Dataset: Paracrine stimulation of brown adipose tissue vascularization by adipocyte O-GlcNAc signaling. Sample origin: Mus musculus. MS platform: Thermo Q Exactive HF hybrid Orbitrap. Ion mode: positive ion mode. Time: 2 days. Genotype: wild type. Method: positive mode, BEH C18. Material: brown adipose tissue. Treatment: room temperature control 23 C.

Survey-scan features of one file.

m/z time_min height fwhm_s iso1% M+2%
237.079 7.59 4.0e5 19 - -
255.123 7.59 3.0e5 2 - -
272.259 7.60 2.8e6 4 17 -
333.167 7.60 2.7e6 4 18 -
300.199 7.60 7.6e5 2 15 -
244.264 7.60 3.6e5 3 - -
250.119 7.61 2.0e6 4 15 -
242.212 7.61 4.3e5 4 - -
227.201 7.62 2.2e6 3 15 -
150.113 7.62 2.1e6 87 - -
253.141 7.62 1.0e6 4 14 -
161.970 7.62 1.0e6 101 - -
249.182 7.62 9.6e5 3 13 -
134.997 7.62 8.6e5 5 - -
245.175 7.62 4.7e5 4 - -
244.227 7.62 3.5e5 5 - -
231.159 7.63 1.1e6 4 13 -
213.149 7.63 6.4e5 4 12 -
214.253 7.63 4.6e5 3 - -
296.258 7.63 3.1e5 3 - -
102.970 7.64 4.1e5 13 - -
290.269 7.66 3.1e6 3 18 -
116.972 7.66 1.3e6 271 - -
415.211 7.67 2.2e6 3 27 -
437.193 7.67 1.5e6 3 24 -
432.238 7.67 9.9e5 3 26 -
460.269 7.67 5.5e5 3 28 -
200.237 7.68 3.5e6 4 13 -
134.997 7.68 8.2e5 4 - -
277.180 7.68 5.9e5 3 - -
161.096 7.68 3.1e5 5 - -
229.141 7.69 3.3e6 3 - -
141.091 7.69 3.7e5 3 - -
249.110 7.69 3.4e5 3 - -
224.165 7.73 1.1e6 3 16 -
246.146 7.73 3.6e5 3 - -
161.060 7.73 3.5e5 3 - -
167.070 7.74 1.9e6 2 8 -
274.265 7.74 6.5e5 4 - -
194.118 7.74 3.3e5 32 - -
